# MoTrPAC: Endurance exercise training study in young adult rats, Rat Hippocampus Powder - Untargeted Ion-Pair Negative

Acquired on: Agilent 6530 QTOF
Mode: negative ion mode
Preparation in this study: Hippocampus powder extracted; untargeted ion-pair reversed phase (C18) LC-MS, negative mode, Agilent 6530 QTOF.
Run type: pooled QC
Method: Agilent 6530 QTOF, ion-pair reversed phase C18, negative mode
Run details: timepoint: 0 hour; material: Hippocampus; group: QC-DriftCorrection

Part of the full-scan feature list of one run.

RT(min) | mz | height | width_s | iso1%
15.88 | 569.359 | 4.5e3 | 9 | 31
15.90 | 741.809 | 5.0e3 | 19 | -
15.90 | 715.416 | 4.6e3 | 9 | 56
15.95 | 565.287 | 1.4e4 | 6 | 26
15.95 | 650.265 | 8.3e3 | 6 | 28
15.95 | 735.242 | 6.4e3 | 6 | 29
15.95 | 820.220 | 5.5e3 | 6 | 28
15.97 | 480.310 | 5.3e4 | 6 | 29
15.97 | 562.312 | 5.0e3 | 7 | 28
15.98 | 1003.672 | 6.0e3 | 5 | 55
16.02 | 585.353 | 1.6e5 | 10 | 30
16.02 | 582.378 | 1.2e5 | 8 | 29
16.02 | 670.330 | 2.3e4 | 12 | 35
16.02 | 840.285 | 1.9e4 | 13 | 34
16.02 | 1108.716 | 1.4e4 | 6 | 52
16.02 | 755.307 | 1.3e4 | 11 | 33
16.02 | 667.356 | 1.2e4 | 9 | 38
16.02 | 1095.217 | 8.1e3 | 15 | 35
16.02 | 1193.693 | 7.4e3 | 7 | 59
16.03 | 925.262 | 1.5e4 | 14 | 35
16.03 | 664.381 | 9.7e3 | 9 | 35
16.03 | 1180.194 | 6.5e3 | 15 | 36
16.03 | 863.574 | 5.7e3 | 7 | 45
16.05 | 255.233 | 2.8e5 | 6 | 17
16.05 | 511.473 | 5.8e4 | 6 | 32
16.05 | 778.597 | 4.5e4 | 6 | 47
16.05 | 860.600 | 7.8e3 | 6 | 55
16.05 | 422.214 | 7.7e3 | 9 | 32
16.07 | 533.455 | 3.9e4 | 6 | 35
16.07 | 340.211 | 2.5e4 | 8 | 25
16.07 | 337.236 | 2.5e4 | 8 | 26
16.07 | 1010.239 | 1.1e4 | 14 | 33
16.07 | 615.458 | 9.5e3 | 6 | 47
16.07 | 419.239 | 9.1e3 | 8 | 24
16.07 | 618.433 | 6.7e3 | 6 | 34
16.07 | 811.676 | 4.6e3 | 6 | 48
16.12 | 611.369 | 7.3e3 | 8 | 36
16.15 | 559.471 | 1.0e4 | 7 | 34
16.17 | 804.613 | 1.2e4 | 8 | 56
16.17 | 537.489 | 8.9e3 | 7 | 33
16.17 | 530.233 | 5.0e3 | 9 | 26
16.18 | 281.249 | 3.0e5 | 6 | 20
16.18 | 331.265 | 2.1e4 | 6 | 30
16.18 | 445.255 | 9.5e3 | 8 | 26
16.18 | 635.502 | 7.7e3 | 6 | 51
16.18 | 416.242 | 4.5e3 | 6 | 25
16.20 | 563.505 | 6.5e4 | 6 | 44
16.20 | 585.487 | 5.1e4 | 6 | 38
16.20 | 366.227 | 3.8e4 | 8 | 24
16.20 | 363.252 | 3.4e4 | 8 | 27
16.20 | 448.230 | 1.1e4 | 8 | 24
16.20 | 667.490 | 1.0e4 | 6 | 42
16.20 | 670.464 | 8.1e3 | 6 | 43
16.20 | 451.204 | 5.4e3 | 8 | 28
16.20 | 889.726 | 4.9e3 | 6 | 62
16.28 | 980.017 | 1.8e5 | 4 | 22
16.28 | 464.314 | 2.2e4 | 7 | 27
16.28 | 549.293 | 5.5e3 | 8 | 30
16.28 | 634.270 | 5.5e3 | 7 | 22
16.30 | 982.992 | 2.0e5 | 4 | 19
16.32 | 996.742 | 6.3e3 | 57 | -
16.33 | 911.764 | 6.4e3 | 58 | -
16.33 | 826.786 | 5.6e3 | 60 | -
16.35 | 741.809 | 5.5e3 | 58 | -
16.40 | 1081.719 | 5.1e3 | 58 | -
16.43 | 1166.696 | 5.4e3 | 49 | -
16.47 | 470.262 | 6.7e3 | 9 | 41
16.47 | 656.832 | 4.7e3 | 60 | -
16.53 | 1062.020 | 1.3e4 | 9 | 123
16.55 | 978.595 | 2.1e4 | 8 | 72
16.55 | 1073.011 | 5.9e3 | 10 | 135
16.57 | 915.598 | 1.3e4 | 7 | 67
16.82 | 793.536 | 8.3e3 | 24 | -
16.92 | 793.581 | 5.7e3 | 27 | -
16.93 | 849.534 | 4.6e3 | 65 | 55
16.95 | 728.594 | 5.1e3 | 22 | 44
17.00 | 453.220 | 5.5e3 | 11 | 30
17.03 | 283.265 | 2.8e5 | 8 | 19
17.03 | 589.518 | 5.9e4 | 8 | 37
17.03 | 567.537 | 5.9e4 | 7 | 40
17.03 | 368.243 | 4.0e4 | 9 | 24
17.03 | 671.522 | 1.3e4 | 8 | 44
17.03 | 447.271 | 1.2e4 | 9 | 33
17.03 | 674.496 | 7.5e3 | 8 | 52
17.03 | 532.249 | 6.7e3 | 9 | 23
17.03 | 649.527 | 4.5e3 | 7 | 55
17.05 | 365.268 | 4.5e4 | 9 | 24
17.05 | 951.898 | 2.8e4 | 10 | 76
17.05 | 450.246 | 1.4e4 | 9 | 27
17.10 | 916.473 | 1.9e4 | 10 | 103
17.13 | 309.280 | 1.6e4 | 7 | 24
17.16 | 1095.024 | 7.2e3 | 11 | 107
17.18 | 1063.028 | 5.9e4 | 9 | 106
17.18 | 1084.033 | 1.7e4 | 9 | 103
17.18 | 1116.510 | 1.1e4 | 10 | 101
17.18 | 1158.999 | 5.3e3 | 10 | 104
17.20 | 1074.018 | 2.5e4 | 9 | 102
17.20 | 446.331 | 5.0e3 | 7 | 41
17.35 | 793.536 | 9.4e3 | 21 | -
17.48 | 741.649 | 5.0e3 | 29 | -
